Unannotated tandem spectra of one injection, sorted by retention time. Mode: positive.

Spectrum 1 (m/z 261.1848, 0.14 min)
BIG PEAKS (over 30%): 261.1845 | MID-SIZE PEAKS (5 to 30%): 149.0252, 205.1252 | SMALL PEAKS (up to 5%): 116.0538, 118.0872, 155.9765, 250.8190, 147.9967, 185.1122

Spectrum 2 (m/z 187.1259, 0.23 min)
BIG PEAKS (over 30%): 88.0220, 187.1292 | MID-SIZE PEAKS (5 to 30%): 83.0869, 142.0701 | SMALL PEAKS (up to 5%): 85.0295

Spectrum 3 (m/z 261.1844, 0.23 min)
BIG PEAKS (over 30%): 261.1846 | MID-SIZE PEAKS (5 to 30%): 149.0236, 205.1248 | SMALL PEAKS (up to 5%): 163.1138, 116.0537, 145.1027, 254.8923

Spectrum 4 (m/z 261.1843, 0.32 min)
BIG PEAKS (over 30%): 261.1846 | MID-SIZE PEAKS (5 to 30%): 149.0233, 205.1252 | SMALL PEAKS (up to 5%): 116.0540, 230.1975, 150.0282, 163.1123, 115.1551

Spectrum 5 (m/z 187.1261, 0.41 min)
BIG PEAKS (over 30%): 88.0220, 187.1290, 83.0869 | SMALL PEAKS (up to 5%): 95.0866, 93.9169, 92.0813, 88.0459

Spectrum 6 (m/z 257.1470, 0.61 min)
BIG PEAKS (over 30%): 140.0681 | MID-SIZE PEAKS (5 to 30%): 253.8851, 215.9012, 234.9561, 197.8939, 123.1185 | SMALL PEAKS (up to 5%): 141.0728, 180.8899, 213.8878, 84.9608, 217.9616, 234.9327, 81.0708, 228.9142

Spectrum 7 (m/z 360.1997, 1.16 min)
BIG PEAKS (over 30%): 102.0917, 360.2010 | MID-SIZE PEAKS (5 to 30%): 123.1185 | SMALL PEAKS (up to 5%): 103.0963, 128.1083, 338.8592, 247.0410, 208.9881, 199.2519, 98.1238

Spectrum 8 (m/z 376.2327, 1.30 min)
BIG PEAKS (over 30%): 376.2331, 102.0917 | MID-SIZE PEAKS (5 to 30%): 276.1487, 258.1375, 244.1198, 186.0773, 123.1182, 204.0893 | SMALL PEAKS (up to 5%): 137.9850, 153.8143, 87.9146

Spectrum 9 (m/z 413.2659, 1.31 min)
BIG PEAKS (over 30%): 413.2646 | MID-SIZE PEAKS (5 to 30%): 301.1459, 217.7146, 231.3923, 160.1907, 341.4457, 75.4410

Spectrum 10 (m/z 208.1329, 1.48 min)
BIG PEAKS (over 30%): 184.9723, 149.0620, 208.1366, 203.9416, 84.9603 | MID-SIZE PEAKS (5 to 30%): 192.1050, 174.9879, 143.9987, 86.0614, 185.9298, 107.0506, 150.0657, 102.9711, 158.9908

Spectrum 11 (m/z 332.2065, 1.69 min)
BIG PEAKS (over 30%): 332.2060 | MID-SIZE PEAKS (5 to 30%): 140.1447, 123.1178, 308.9025, 149.0604, 84.0818, 210.8525, 75.0712

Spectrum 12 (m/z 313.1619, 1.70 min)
BIG PEAKS (over 30%): 313.1615, 181.0833, 149.0600, 183.0629 | MID-SIZE PEAKS (5 to 30%): 90.9778, 123.0426, 308.9032, 195.1015, 80.0246, 138.0658, 216.1236, 248.9024, 285.0850, 182.0888

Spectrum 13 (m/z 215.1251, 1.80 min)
BIG PEAKS (over 30%): 215.1254 | MID-SIZE PEAKS (5 to 30%): 157.0281, 192.9507, 193.9492, 115.0405 | SMALL PEAKS (up to 5%): 84.9609, 80.9488, 204.9354, 176.9401, 193.0060, 80.9068

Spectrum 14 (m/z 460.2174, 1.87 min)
BIG PEAKS (over 30%): 202.1075, 260.1124, 460.2184, 123.1185 | MID-SIZE PEAKS (5 to 30%): 203.0581, 145.0506, 102.0926, 81.0711, 203.1140, 99.0452, 140.0696, 261.1194, 84.0823, 444.2291

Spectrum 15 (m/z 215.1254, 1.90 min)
BIG PEAKS (over 30%): 215.1286, 157.0259 | MID-SIZE PEAKS (5 to 30%): 193.9502, 192.9509, 198.1512, 84.9609, 176.9397 | SMALL PEAKS (up to 5%): 95.0865, 86.0614, 80.9492, 96.9056, 120.9831

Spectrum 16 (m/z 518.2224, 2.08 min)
BIG PEAKS (over 30%): 260.1124, 518.2210 | MID-SIZE PEAKS (5 to 30%): 123.1186, 203.0578, 261.1194, 286.1346, 81.0711, 194.0040, 351.9826, 91.0585 | SMALL PEAKS (up to 5%): 294.1483, 180.2341, 90.0603, 91.9250

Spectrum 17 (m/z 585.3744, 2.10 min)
BIG PEAKS (over 30%): 102.0917, 585.3742, 202.1074 | MID-SIZE PEAKS (5 to 30%): 123.1187, 284.1900, 184.1723, 84.0822, 314.9990, 385.2741 | SMALL PEAKS (up to 5%): 103.0960, 285.1884, 302.2024, 103.0890, 427.8166

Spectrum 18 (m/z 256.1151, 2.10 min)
BIG PEAKS (over 30%): 140.0681, 256.1156, 209.1149 | MID-SIZE PEAKS (5 to 30%): 102.0917, 123.1185, 130.1243, 232.9313, 84.9608 | SMALL PEAKS (up to 5%): 234.9548, 250.9415, 81.0708, 158.9288, 122.0712, 200.9196

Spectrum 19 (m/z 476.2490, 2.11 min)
BIG PEAKS (over 30%): 216.1230, 476.2474, 159.0652, 123.1186 | MID-SIZE PEAKS (5 to 30%): 217.1300, 262.1330, 102.0926, 244.1195, 444.2299, 84.0818 | SMALL PEAKS (up to 5%): 81.0709, 115.0405, 99.0453, 242.1429

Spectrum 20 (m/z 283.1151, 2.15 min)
BIG PEAKS (over 30%): 185.1229, 202.1073, 209.0787, 123.1185 | MID-SIZE PEAKS (5 to 30%): 89.0611, 86.0613, 239.1524, 168.1403, 133.0872, 145.0507, 103.0769, 143.0955, 247.1351, 91.9267

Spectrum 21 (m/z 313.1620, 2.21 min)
BIG PEAKS (over 30%): 181.0836, 149.0598 | MID-SIZE PEAKS (5 to 30%): 202.1102, 183.0655, 214.1467, 123.1182, 123.0433, 185.1244, 182.0894, 125.0976, 90.9780, 143.0956, 145.0511, 144.1028

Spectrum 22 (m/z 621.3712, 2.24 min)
BIG PEAKS (over 30%): 621.3724, 298.2009, 84.0814, 184.1722, 166.1613, 467.3489 | MID-SIZE PEAKS (5 to 30%): 123.1185, 468.3583, 102.0925, 299.2079 | SMALL PEAKS (up to 5%): 167.1642, 128.1082, 85.0851, 124.1207

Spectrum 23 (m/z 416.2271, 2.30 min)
BIG PEAKS (over 30%): 202.1074, 416.2250, 216.1230, 123.1185 | MID-SIZE PEAKS (5 to 30%): 102.0918, 203.1127, 89.0609, 145.0510, 115.0403, 159.0663, 81.0712, 133.0879 | SMALL PEAKS (up to 5%): 248.0663, 183.0025

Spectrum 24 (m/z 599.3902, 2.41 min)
BIG PEAKS (over 30%): 102.0917, 599.3897, 216.1264 | MID-SIZE PEAKS (5 to 30%): 123.1183, 184.1723, 84.0821, 385.2729, 202.1098, 298.2049, 198.1512, 249.1148 | SMALL PEAKS (up to 5%): 217.1291, 166.1605, 123.1104

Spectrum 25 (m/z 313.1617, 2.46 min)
BIG PEAKS (over 30%): 313.1617, 133.0665, 181.0862, 149.0617 | MID-SIZE PEAKS (5 to 30%): 183.0656, 123.0433, 195.1026, 255.1247, 105.0708, 90.9778, 248.9043, 137.0587 | SMALL PEAKS (up to 5%): 230.1421, 129.0559

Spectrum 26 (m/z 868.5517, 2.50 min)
BIG PEAKS (over 30%): 102.0917, 868.5526, 202.1076, 284.1906 | MID-SIZE PEAKS (5 to 30%): 84.0820, 123.1182, 385.2762, 184.1716, 485.2920, 285.1846, 145.0502, 166.1608, 81.0712 | SMALL PEAKS (up to 5%): 217.1778

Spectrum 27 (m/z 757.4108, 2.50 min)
BIG PEAKS (over 30%): 216.1229, 757.4111, 260.1125 | MID-SIZE PEAKS (5 to 30%): 123.1185, 84.0813, 159.0675, 202.1106, 298.2056, 499.3114, 342.1956, 203.0572, 285.1854, 102.0929, 81.0710

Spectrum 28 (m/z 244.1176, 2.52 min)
BIG PEAKS (over 30%): 115.0392, 130.0879 | MID-SIZE PEAKS (5 to 30%): 230.1018, 112.0771, 184.0995, 87.0452, 102.0928 | SMALL PEAKS (up to 5%): 90.9778, 123.1185, 204.9307, 95.0865, 154.8871, 138.0246

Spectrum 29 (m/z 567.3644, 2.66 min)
BIG PEAKS (over 30%): 567.3635, 84.0822 | MID-SIZE PEAKS (5 to 30%): 284.1886, 123.1178, 485.2908, 140.0696, 285.1854, 202.1102, 166.1610, 209.0009 | SMALL PEAKS (up to 5%): 158.9655, 227.1419, 217.1551

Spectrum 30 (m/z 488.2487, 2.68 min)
BIG PEAKS (over 30%): 230.1387, 260.1127, 488.2491, 123.1186 | MID-SIZE PEAKS (5 to 30%): 102.0930, 173.0836, 81.0712, 203.0576, 231.1446, 261.1193, 99.0453, 101.0247, 256.1566, 129.0558

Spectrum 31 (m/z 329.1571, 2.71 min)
BIG PEAKS (over 30%): 329.1571, 255.1200 | MID-SIZE PEAKS (5 to 30%): 183.0653, 137.0591, 123.0433, 181.0852, 197.0813, 207.1261, 165.1141, 123.1181 | SMALL PEAKS (up to 5%): 80.0246, 256.1269, 125.0219, 315.0881

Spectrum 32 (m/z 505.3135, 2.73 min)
BIG PEAKS (over 30%): 102.0917, 505.3118 | MID-SIZE PEAKS (5 to 30%): 123.1184, 84.0820, 103.0959 | SMALL PEAKS (up to 5%): 258.1361, 412.7100, 230.1409, 471.2751, 173.9059, 122.8990, 290.2599

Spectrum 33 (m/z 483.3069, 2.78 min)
BIG PEAKS (over 30%): 483.3079, 383.2180 | MID-SIZE PEAKS (5 to 30%): 182.1200, 140.0688, 122.0976, 102.0924, 202.1104, 138.1290, 84.0332, 466.0420, 88.8725 | SMALL PEAKS (up to 5%): 85.9087

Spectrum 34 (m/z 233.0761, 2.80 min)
BIG PEAKS (over 30%): 233.0761 | MID-SIZE PEAKS (5 to 30%): 117.9977, 99.9874, 88.0230, 84.9608, 136.0090 | SMALL PEAKS (up to 5%): 206.9804, 118.0868, 188.9707, 193.9318, 174.1291, 113.9654, 76.9721, 109.0005

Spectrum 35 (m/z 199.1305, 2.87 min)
BIG PEAKS (over 30%): 128.9507, 146.9612, 199.1303, 158.9613, 135.9470 | MID-SIZE PEAKS (5 to 30%): 153.9558, 125.0040, 100.0761, 176.9744, 114.9731, 88.9689, 158.0050, 125.9611, 106.9933

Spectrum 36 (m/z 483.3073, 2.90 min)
BIG PEAKS (over 30%): 102.0917, 483.3069 | MID-SIZE PEAKS (5 to 30%): 123.1185, 182.1202, 184.1723, 140.0691, 103.0962 | SMALL PEAKS (up to 5%): 81.0711, 462.9576, 479.1577, 349.8266, 128.1084, 112.0856, 83.0867

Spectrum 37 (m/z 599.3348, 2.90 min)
BIG PEAKS (over 30%): 102.0917, 298.1651 | MID-SIZE PEAKS (5 to 30%): 202.1073, 81.0711, 123.1184, 299.1725, 84.0821, 216.1251, 399.2177 | SMALL PEAKS (up to 5%): 128.1080, 145.0510, 481.3321, 184.1709, 122.0974

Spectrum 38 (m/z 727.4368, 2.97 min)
BIG PEAKS (over 30%): 230.1388, 216.1228, 727.4350 | MID-SIZE PEAKS (5 to 30%): 123.1186, 84.0815, 173.0832, 298.2063, 159.0676, 231.1439, 102.0926, 217.1287, 312.2201, 513.3223, 166.1614

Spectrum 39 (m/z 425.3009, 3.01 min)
BIG PEAKS (over 30%): 425.3011 | MID-SIZE PEAKS (5 to 30%): 90.9781, 140.1454, 123.1183, 220.9377 | SMALL PEAKS (up to 5%): 326.1994, 84.0819, 325.3489, 191.8905, 301.8931, 156.9080, 156.1549, 387.8514, 389.1034

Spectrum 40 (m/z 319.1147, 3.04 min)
BIG PEAKS (over 30%): 319.1149 | MID-SIZE PEAKS (5 to 30%): 166.0884, 99.0819 | SMALL PEAKS (up to 5%): 97.0660, 113.0609, 101.0610, 89.0608, 121.1027, 127.0770, 123.1175, 82.0001

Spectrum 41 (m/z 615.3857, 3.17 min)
BIG PEAKS (over 30%): 216.1229, 615.3870 | MID-SIZE PEAKS (5 to 30%): 159.0675, 123.1187, 401.2720, 102.0926, 202.1086, 217.1287, 100.0770, 84.0819, 112.0141, 142.1238, 99.0452 | SMALL PEAKS (up to 5%): 252.0377

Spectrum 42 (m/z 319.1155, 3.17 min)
BIG PEAKS (over 30%): 319.1152 | MID-SIZE PEAKS (5 to 30%): 99.0818, 99.0455 | SMALL PEAKS (up to 5%): 115.0765, 83.0502, 115.0398, 120.0875, 207.9228, 97.0661, 237.2767, 198.8729, 115.0682

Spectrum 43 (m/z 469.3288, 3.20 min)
BIG PEAKS (over 30%): 102.0918, 469.3286 | MID-SIZE PEAKS (5 to 30%): 123.1186, 168.1405, 140.0694, 84.0820 | SMALL PEAKS (up to 5%): 128.1082, 103.0959, 184.1717, 91.9270, 396.4262, 134.1479, 109.8451, 190.8637

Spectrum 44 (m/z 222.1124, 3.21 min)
BIG PEAKS (over 30%): 200.9722, 155.9747, 222.1161, 159.9714, 177.9564, 141.9586, 113.9639, 156.9827 | MID-SIZE PEAKS (5 to 30%): 178.1252, 119.0495, 131.9744, 165.0572, 174.9955, 137.9657

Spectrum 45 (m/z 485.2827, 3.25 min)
BIG PEAKS (over 30%): 102.0917 | MID-SIZE PEAKS (5 to 30%): 123.1185, 140.0699, 184.1709, 84.0820 | SMALL PEAKS (up to 5%): 90.9779, 81.0710, 367.3440, 437.2870, 103.0959, 320.8127, 339.3494, 120.1306, 202.1127

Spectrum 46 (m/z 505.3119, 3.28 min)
BIG PEAKS (over 30%): 102.0917, 505.3119 | MID-SIZE PEAKS (5 to 30%): 123.1185, 302.2005 | SMALL PEAKS (up to 5%): 103.0960, 128.1081, 84.0817, 184.1726, 200.1665

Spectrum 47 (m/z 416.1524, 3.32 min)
BIG PEAKS (over 30%): 213.0368, 416.1515 | MID-SIZE PEAKS (5 to 30%): 369.1519, 214.0439 | SMALL PEAKS (up to 5%): 101.0608, 370.1584, 179.1059, 202.1111

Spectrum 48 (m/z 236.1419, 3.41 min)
BIG PEAKS (over 30%): 142.1226, 236.1417, 136.0523 | MID-SIZE PEAKS (5 to 30%): 213.9227, 138.0494, 143.1281, 123.1185, 90.9779, 96.0226, 203.9404 | SMALL PEAKS (up to 5%): 172.9787, 201.9251, 118.0877, 183.9148

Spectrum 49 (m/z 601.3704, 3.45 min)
BIG PEAKS (over 30%): 102.0917, 601.3688 | MID-SIZE PEAKS (5 to 30%): 123.1184, 103.0963, 200.1670 | SMALL PEAKS (up to 5%): 81.0712, 84.0817, 218.1060, 147.0002, 202.1090, 368.0350, 111.9827, 147.9746

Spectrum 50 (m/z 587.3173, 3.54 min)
BIG PEAKS (over 30%): 216.1228, 373.1964, 587.3154, 123.1185 | MID-SIZE PEAKS (5 to 30%): 202.1073, 125.0979, 159.0654, 326.1945, 217.1302, 81.0713, 107.0871, 115.0405, 374.2060, 84.0819

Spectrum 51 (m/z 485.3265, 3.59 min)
BIG PEAKS (over 30%): 102.0917, 485.3232 | MID-SIZE PEAKS (5 to 30%): 140.0682, 138.1296, 123.1183, 90.9779 | SMALL PEAKS (up to 5%): 202.1093, 81.0710, 419.7064, 464.4030, 194.8002, 84.0820

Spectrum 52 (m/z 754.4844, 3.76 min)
BIG PEAKS (over 30%): 754.4843, 371.2169, 202.1073, 184.1696, 324.2175 | MID-SIZE PEAKS (5 to 30%): 123.1185, 372.2190, 84.0813, 302.2017, 81.0710, 145.0505, 654.4067, 325.2245, 162.0776

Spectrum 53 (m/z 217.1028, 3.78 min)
BIG PEAKS (over 30%): 217.1040 | MID-SIZE PEAKS (5 to 30%): 203.0854, 194.9462, 172.9548 | SMALL PEAKS (up to 5%): 154.9428, 80.9490, 176.0935, 130.0332, 176.1492, 203.1455, 155.0717, 92.0535

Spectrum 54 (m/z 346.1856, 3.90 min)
BIG PEAKS (over 30%): 146.0830, 123.1169, 124.1136, 346.1855, 168.1408 | MID-SIZE PEAKS (5 to 30%): 81.0710, 202.1104, 80.9490, 183.0247, 242.1408, 260.0713, 75.9078 | SMALL PEAKS (up to 5%): 85.0663, 134.0536

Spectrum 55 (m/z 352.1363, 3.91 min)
BIG PEAKS (over 30%): 183.0262, 305.1353, 352.1361, 123.1185, 230.1397 | MID-SIZE PEAKS (5 to 30%): 306.1441, 184.0316, 81.0712, 124.0883 | SMALL PEAKS (up to 5%): 202.1090, 235.1335, 148.0879, 123.0433, 307.1181

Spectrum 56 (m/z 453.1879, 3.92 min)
BIG PEAKS (over 30%): 453.1880 | MID-SIZE PEAKS (5 to 30%): 413.2670 | SMALL PEAKS (up to 5%): 123.1187, 342.8495, 283.3350

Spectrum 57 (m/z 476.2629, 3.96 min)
BIG PEAKS (over 30%): 119.0857, 135.0822 | MID-SIZE PEAKS (5 to 30%): 133.0647, 117.0715, 129.0562, 297.1366, 120.0899, 151.0770, 431.2119, 107.0868 | SMALL PEAKS (up to 5%): 85.0296, 145.1023, 377.4511, 267.1412

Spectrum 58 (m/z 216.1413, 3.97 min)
BIG PEAKS (over 30%): 216.1411 | MID-SIZE PEAKS (5 to 30%): 92.0531, 176.1488, 157.0283, 194.9461, 80.9491 | SMALL PEAKS (up to 5%): 122.0641, 132.0484, 130.0336, 163.1150

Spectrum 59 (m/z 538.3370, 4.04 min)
BIG PEAKS (over 30%): 338.2318, 538.3381 | MID-SIZE PEAKS (5 to 30%): 339.2366, 123.1171, 81.0712, 195.1395, 298.2037, 364.2546 | SMALL PEAKS (up to 5%): 102.0922, 474.9978, 521.9476, 493.2763, 202.1102, 124.1215

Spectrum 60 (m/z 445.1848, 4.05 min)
BIG PEAKS (over 30%): 119.0857 | MID-SIZE PEAKS (5 to 30%): 133.0665, 149.0596, 120.0905, 147.0674, 135.0821 | SMALL PEAKS (up to 5%): 111.0455, 107.0869, 129.0560, 83.0501, 91.0551, 81.0347

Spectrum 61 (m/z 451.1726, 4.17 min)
BIG PEAKS (over 30%): 451.1717 | SMALL PEAKS (up to 5%): 423.1803, 410.6615, 195.1594

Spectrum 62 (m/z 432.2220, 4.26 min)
BIG PEAKS (over 30%): 124.1137, 218.1028, 145.0495, 432.2233 | MID-SIZE PEAKS (5 to 30%): 100.0772, 123.1184, 115.0400, 143.0960, 87.0454, 96.9680

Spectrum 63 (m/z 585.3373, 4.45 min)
BIG PEAKS (over 30%): 216.1230, 140.0681, 585.3364 | MID-SIZE PEAKS (5 to 30%): 123.1185, 217.1282, 371.2216, 202.1092, 159.0667, 81.0708, 324.2201, 102.0925, 380.1562, 563.5499 | SMALL PEAKS (up to 5%): 152.8883

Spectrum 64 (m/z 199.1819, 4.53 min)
BIG PEAKS (over 30%): 128.9508, 146.9613, 199.1807, 158.9636, 135.9454, 100.0761, 153.9581 | MID-SIZE PEAKS (5 to 30%): 176.9743, 114.9717, 88.9691, 125.0025, 125.9626, 155.9767, 107.9521

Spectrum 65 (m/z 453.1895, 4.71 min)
BIG PEAKS (over 30%): 453.1867 | MID-SIZE PEAKS (5 to 30%): 413.2662, 123.1169, 81.0712, 133.0663 | SMALL PEAKS (up to 5%): 414.2763, 166.1240, 213.1257, 168.1034, 124.1215, 210.1876, 99.0695, 301.1477, 398.8417

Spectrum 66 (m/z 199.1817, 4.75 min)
BIG PEAKS (over 30%): 128.9509, 146.9613, 199.1807, 158.9614, 100.0772, 135.9455 | MID-SIZE PEAKS (5 to 30%): 153.9559, 176.9744, 114.9719, 83.0862, 125.9627, 107.9519, 88.9699, 125.0042

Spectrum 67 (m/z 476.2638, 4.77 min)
BIG PEAKS (over 30%): 133.0648 | MID-SIZE PEAKS (5 to 30%): 135.0809, 297.1384, 134.0699, 119.0871, 279.1254 | SMALL PEAKS (up to 5%): 151.0770, 298.1398, 125.0969, 107.0864, 83.0507, 79.0101, 459.1864

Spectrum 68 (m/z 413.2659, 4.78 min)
BIG PEAKS (over 30%): 413.2644, 133.0665, 119.0858 | MID-SIZE PEAKS (5 to 30%): 301.1458, 80.9489, 134.0691, 135.0816, 140.0696, 151.0774 | SMALL PEAKS (up to 5%): 225.2558, 239.1668, 328.2540, 329.7848, 260.8553

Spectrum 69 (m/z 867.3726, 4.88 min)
BIG PEAKS (over 30%): 453.1669, 454.1702 | MID-SIZE PEAKS (5 to 30%): 437.1931, 455.1678, 438.1963

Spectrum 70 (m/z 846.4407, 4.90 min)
BIG PEAKS (over 30%): 119.0857 | MID-SIZE PEAKS (5 to 30%): 135.0804, 415.2111, 120.0890, 281.1381, 416.2146 | SMALL PEAKS (up to 5%): 107.0858, 129.0547, 136.0837, 147.0651, 111.0443

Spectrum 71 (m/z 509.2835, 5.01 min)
BIG PEAKS (over 30%): 509.2833, 200.1674, 170.1563 | MID-SIZE PEAKS (5 to 30%): 340.1785, 123.1181, 140.0689, 99.0453, 462.2896, 90.9778, 100.0771, 81.0710, 223.0823, 178.8767, 123.0426

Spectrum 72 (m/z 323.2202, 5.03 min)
BIG PEAKS (over 30%): 133.0647, 155.0314 | MID-SIZE PEAKS (5 to 30%): 123.1184, 305.2148, 95.0868, 81.0713, 323.2240, 109.1024, 277.1438, 135.1177, 287.2033, 107.0870, 111.0452 | SMALL PEAKS (up to 5%): 121.1023

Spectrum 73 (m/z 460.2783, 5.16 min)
BIG PEAKS (over 30%): 119.0857 | MID-SIZE PEAKS (5 to 30%): 135.0804, 120.0890 | SMALL PEAKS (up to 5%): 107.0859, 133.0648, 149.0961, 129.0546, 281.1382, 415.2114, 91.0547, 443.2061

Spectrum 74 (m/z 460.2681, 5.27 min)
BIG PEAKS (over 30%): 119.0857 | MID-SIZE PEAKS (5 to 30%): 135.0804, 120.0890, 415.2185, 133.0664 | SMALL PEAKS (up to 5%): 107.0868, 281.1402

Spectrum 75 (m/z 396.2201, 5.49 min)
BIG PEAKS (over 30%): 337.1821, 355.1924, 335.1664 | MID-SIZE PEAKS (5 to 30%): 338.1851, 356.1954, 309.1511, 327.1626, 373.1900, 336.1703, 353.1777, 121.0650, 333.1572, 189.0054 | SMALL PEAKS (up to 5%): 357.2049

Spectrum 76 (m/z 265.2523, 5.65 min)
BIG PEAKS (over 30%): 95.0859, 83.0861, 97.1016, 81.0705, 109.1015, 247.2419, 98.9846, 121.1014, 85.0289, 135.1168, 149.1325, 111.1171, 123.1169, 107.0859

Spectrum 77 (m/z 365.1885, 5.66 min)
BIG PEAKS (over 30%): 319.1563, 301.1458 | MID-SIZE PEAKS (5 to 30%): 299.1299, 320.1593, 281.1197, 302.1491, 321.1571, 303.1464, 337.1664, 279.1043, 283.1342, 109.1016, 177.0055, 174.9897

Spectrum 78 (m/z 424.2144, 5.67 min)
BIG PEAKS (over 30%): 355.1927, 337.1820, 335.1664 | MID-SIZE PEAKS (5 to 30%): 338.1852, 356.1959, 336.1687, 353.1769, 333.1504 | SMALL PEAKS (up to 5%): 339.1853, 378.2085, 357.1972, 243.0677, 354.1766, 189.0055

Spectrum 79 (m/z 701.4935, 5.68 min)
BIG PEAKS (over 30%): 373.2323, 327.2267, 90.9771 | MID-SIZE PEAKS (5 to 30%): 374.2355, 328.2306, 89.0602 | SMALL PEAKS (up to 5%): 373.1872, 327.1907, 133.0871

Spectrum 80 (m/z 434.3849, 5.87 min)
BIG PEAKS (over 30%): 329.1771, 347.1880, 283.2631 | MID-SIZE PEAKS (5 to 30%): 330.1798, 331.1781, 309.1506, 149.0253, 349.1891, 327.1618, 348.1907, 89.0602, 311.1672, 284.2669, 307.1347

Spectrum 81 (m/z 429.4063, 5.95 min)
BIG PEAKS (over 30%): 338.3409, 339.3447 | MID-SIZE PEAKS (5 to 30%): 160.9512, 97.1027, 321.3208, 81.0710, 95.0870, 109.1024, 133.0661, 142.1244, 303.3070, 83.0869, 123.1179 | SMALL PEAKS (up to 5%): 162.9476

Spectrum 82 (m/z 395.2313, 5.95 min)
BIG PEAKS (over 30%): 349.2410, 331.1775, 349.1951, 173.0131, 174.9921, 177.0076 | MID-SIZE PEAKS (5 to 30%): 189.0086, 303.2342, 333.1785, 350.2420, 367.2026, 81.0711, 116.9862, 109.1024

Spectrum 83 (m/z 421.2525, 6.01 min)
BIG PEAKS (over 30%): 357.2084, 375.2181 | MID-SIZE PEAKS (5 to 30%): 358.2117, 335.1733, 355.1936, 171.1382, 337.1828, 376.2214, 339.1964, 359.2087, 377.2278, 89.0611, 189.0083, 356.2027

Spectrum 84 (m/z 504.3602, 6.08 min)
BIG PEAKS (over 30%): 347.1769, 291.1143, 403.2426, 348.1793, 235.0517 | MID-SIZE PEAKS (5 to 30%): 459.3084, 404.2470, 460.3147, 292.1229, 504.3667, 347.1397, 291.0847 | SMALL PEAKS (up to 5%): 311.2981, 349.1861

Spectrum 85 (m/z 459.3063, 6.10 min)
BIG PEAKS (over 30%): 119.0857, 347.1768, 291.1191, 235.0516, 403.2088 | MID-SIZE PEAKS (5 to 30%): 291.0828, 135.0804, 348.1870, 403.2554, 347.1429, 292.1223, 404.2119, 355.2143, 192.9243

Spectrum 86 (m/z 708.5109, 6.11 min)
BIG PEAKS (over 30%): 495.2655, 439.2031, 551.3280, 607.3909, 496.2690, 663.4530 | MID-SIZE PEAKS (5 to 30%): 664.4564, 608.3941, 383.1403, 552.3317, 440.2060, 327.0771, 384.1439, 497.2715

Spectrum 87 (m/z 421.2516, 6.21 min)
BIG PEAKS (over 30%): 357.2077, 375.2180 | MID-SIZE PEAKS (5 to 30%): 355.1920, 358.2118, 335.1729, 337.1818, 359.2079, 339.2042, 376.2289, 189.0087, 377.2270, 174.9922, 353.1846, 177.0076

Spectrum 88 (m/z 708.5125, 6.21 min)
BIG PEAKS (over 30%): 495.2649, 551.3281, 439.2052, 607.3889, 496.2783, 663.4512, 608.4082, 552.3420 | MID-SIZE PEAKS (5 to 30%): 440.2147, 664.4663, 383.1440, 607.1329, 512.3310, 296.1294

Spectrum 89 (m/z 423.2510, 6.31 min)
BIG PEAKS (over 30%): 355.1927, 337.1815, 335.1722 | MID-SIZE PEAKS (5 to 30%): 359.2160, 189.0080, 377.2237, 174.9918, 341.2042, 353.1806, 356.1997, 177.0080, 116.9736, 176.9872, 95.0869

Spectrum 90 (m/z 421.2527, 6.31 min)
BIG PEAKS (over 30%): 357.2083, 375.2180 | MID-SIZE PEAKS (5 to 30%): 355.1996, 358.2180, 149.0252, 359.2162, 337.1874, 335.1709, 189.0073, 377.2235, 89.0609, 376.2285, 85.0771, 185.0129

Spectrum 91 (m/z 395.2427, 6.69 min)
BIG PEAKS (over 30%): 395.2408, 349.2412 | MID-SIZE PEAKS (5 to 30%): 349.1953, 189.0077, 331.1808, 303.2323, 350.2430, 177.0073, 112.0877, 85.0658, 109.1025, 85.0774, 118.9699, 126.1041

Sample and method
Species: Homo sapiens
Mass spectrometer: Q Exactive
Preparation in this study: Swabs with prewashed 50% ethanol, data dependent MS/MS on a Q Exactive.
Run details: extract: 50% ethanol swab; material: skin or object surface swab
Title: MS Group 4 Person 4.1 through 4.4
Repository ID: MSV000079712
